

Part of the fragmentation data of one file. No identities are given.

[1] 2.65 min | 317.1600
304.278 65
243.122 319
225.113 999
215.771 427
207.102 520
199.133 382
181.122 353
180.922 64
163.111 77
136.908 72
125.096 80
112.984 310
99.007 456
59.012 67

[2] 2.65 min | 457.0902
366.993 54
276.826 36
174.955 47
153.018 999
146.960 55
109.028 147
85.916 36
64.018 33

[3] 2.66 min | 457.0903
448.897 153
411.983 127
402.421 127
220.267 138
160.120 134
153.884 121
153.018 285
109.028 999
89.045 131

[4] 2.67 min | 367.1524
338.692 699
262.026 633
220.266 999
200.046 598

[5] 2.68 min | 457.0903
220.269 219
199.969 159
153.018 578
139.102 144
109.028 999

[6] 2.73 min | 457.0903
304.993 83
238.175 76
220.271 154
153.018 999
152.013 106
109.028 88
71.012 72
67.043 73
59.013 76

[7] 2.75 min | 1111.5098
751.420 106
599.675 105
589.376 999
506.776 102
249.855 105
220.268 187
113.023 122
101.023 126
85.028 121

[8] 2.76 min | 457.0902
354.870 67
215.764 203
174.955 108
153.018 999

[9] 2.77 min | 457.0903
401.858 138
220.276 209
153.018 198
146.959 137
109.028 999

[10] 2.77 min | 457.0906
370.080 44
304.291 56
174.955 52
153.018 999
152.109 42
63.071 40

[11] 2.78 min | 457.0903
220.278 115
219.911 97
215.785 82
174.956 110
154.836 73
153.018 999

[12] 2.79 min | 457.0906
220.266 162
156.847 106
153.018 577
118.964 105
109.028 999

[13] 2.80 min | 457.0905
357.398 43
321.956 41
304.291 82
235.903 41
215.762 205
174.955 77
153.018 999
130.894 41

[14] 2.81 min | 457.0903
440.716 115
220.264 155
173.184 136
153.018 230
109.028 999
90.027 106

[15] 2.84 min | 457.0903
380.088 146
234.927 129
218.877 141
153.018 327
146.960 231
109.028 999
92.926 129
79.987 141
75.979 133
69.908 139

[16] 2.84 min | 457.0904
384.347 41
296.179 43
220.271 71
174.955 95
153.018 999
75.080 43

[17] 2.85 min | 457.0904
451.105 75
339.274 73
174.954 83
167.821 64
153.018 999
109.028 77
85.880 64

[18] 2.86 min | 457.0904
327.836 51
304.295 56
244.923 50
215.753 330
205.893 47
193.147 46
174.955 72
153.018 999

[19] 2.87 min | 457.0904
234.181 52
220.858 59
215.772 76
215.748 312
215.098 55
174.955 88
153.018 999
146.122 49
133.873 54
83.077 48

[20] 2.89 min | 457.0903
357.138 65
215.764 446
153.018 999
64.022 69

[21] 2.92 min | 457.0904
220.270 133
153.018 999
109.028 95
67.052 65

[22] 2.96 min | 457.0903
321.224 249
242.074 271
220.280 412
153.017 272
125.108 244
109.028 999

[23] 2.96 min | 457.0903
220.280 108
153.018 999
109.028 159
66.899 88
55.968 97

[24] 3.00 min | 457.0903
304.296 67
215.755 343
200.200 53
174.954 110
170.990 62
153.018 999
151.935 52

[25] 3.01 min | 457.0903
220.275 98
199.007 81
174.955 77
155.974 65
153.018 999
109.028 151
95.869 68

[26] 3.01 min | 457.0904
213.789 172
183.028 171
153.018 664
146.960 216
109.028 999
70.089 164

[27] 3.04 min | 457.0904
220.269 785
198.841 480
153.019 609
109.028 999
58.903 450

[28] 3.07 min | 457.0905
215.774 110
215.747 369
174.954 56
153.018 999
139.892 61
55.928 68

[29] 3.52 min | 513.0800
484.888 144
470.727 139
439.243 152
367.019 151
315.048 154
314.042 999
299.019 595
220.266 171
213.786 136
194.783 146

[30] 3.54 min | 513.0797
455.670 108
299.021 720
298.287 96
271.025 999
220.260 223
149.972 109
102.920 111
52.907 81

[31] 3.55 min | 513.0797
498.021 64
315.050 504
314.044 999
304.276 100
61.987 62

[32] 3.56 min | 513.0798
442.189 95
429.872 94
349.214 96
302.725 130
299.019 618
271.023 999
220.260 182
219.884 92
65.052 87

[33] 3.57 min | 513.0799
470.429 94
388.720 106
315.050 150
314.043 999
299.019 574

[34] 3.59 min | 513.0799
318.223 167
316.099 162
299.020 261
297.696 166
271.024 999
242.054 172
227.035 186
220.271 264
175.221 151

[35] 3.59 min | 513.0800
436.829 189
315.050 382
314.043 999
262.025 184
220.266 317
187.038 183
124.982 159

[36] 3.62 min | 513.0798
452.342 585
314.043 999
258.252 560
220.266 796
168.134 563
144.177 506
57.984 532

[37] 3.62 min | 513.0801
471.943 766
314.045 999
227.230 645
101.941 565

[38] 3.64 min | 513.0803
320.777 712
271.023 936
220.272 999
161.031 576
113.945 557

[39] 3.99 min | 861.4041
609.577 874
418.900 766
282.065 801
246.853 818
220.256 967
201.219 999
166.871 858

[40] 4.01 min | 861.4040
729.658 290
663.377 999
442.811 242
422.257 253
403.124 217
374.827 217
220.255 359
186.797 229
93.901 200

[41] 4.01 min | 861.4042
809.480 633
741.111 610
269.231 677
220.261 999
196.057 590
181.022 639
124.001 618
91.022 532

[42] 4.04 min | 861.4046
735.831 842
415.344 893
220.268 797
220.245 999
76.098 705
75.072 662

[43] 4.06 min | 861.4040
556.432 999
555.642 884
406.990 824
392.186 856
355.059 793
283.956 777
145.969 854

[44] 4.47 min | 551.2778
267.375 930
231.657 939
220.270 802
174.439 861
169.768 834
148.641 999
110.093 800
80.442 816
68.461 765
55.560 819
50.529 859

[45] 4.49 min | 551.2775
322.177 205
242.115 171
215.213 678
215.187 999
215.034 273

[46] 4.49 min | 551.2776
233.223 655
220.262 999
215.034 759
68.898 480
64.975 488

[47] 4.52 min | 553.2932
300.172 128
220.272 172
215.034 999
107.002 144
101.986 123

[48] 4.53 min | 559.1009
402.028 107
401.865 110
270.077 101
215.034 999

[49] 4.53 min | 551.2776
249.744 165
220.255 186
215.034 999
187.041 272
161.800 182
92.056 156
68.062 130

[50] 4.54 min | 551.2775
474.451 82
304.292 104
215.217 334
215.191 380
215.034 999
110.851 76
88.929 67

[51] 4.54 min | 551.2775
323.952 134
315.318 95
309.342 107
220.269 137
215.034 999

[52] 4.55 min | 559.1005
215.190 709
215.163 202
215.035 999
64.936 97
62.959 100

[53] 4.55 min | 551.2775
521.299 121
388.809 150
375.782 151
304.278 149
282.747 134
253.798 164
215.221 787
215.196 332
215.034 999
188.053 117
57.968 162
51.004 142

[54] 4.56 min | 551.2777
506.217 345
476.054 335
433.164 255
314.226 283
288.861 391
220.269 358
215.035 999
187.039 440
171.044 463
61.026 293

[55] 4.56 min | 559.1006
304.294 147
215.182 999
215.033 626
124.070 138

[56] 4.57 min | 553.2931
510.892 115
295.152 94
262.750 110
220.268 135
215.034 999
205.071 88
146.837 101

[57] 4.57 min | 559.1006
376.951 634
275.893 539
220.279 999
215.034 768
113.892 539

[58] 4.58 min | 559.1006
542.681 124
397.845 122
382.878 116
215.206 211
215.178 999
215.034 541
153.846 127
127.086 104
60.063 101

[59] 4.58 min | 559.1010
530.666 314
457.538 327
286.762 264
215.035 999
113.961 289
111.081 244
91.004 261
88.047 320

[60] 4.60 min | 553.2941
215.195 21
215.034 999
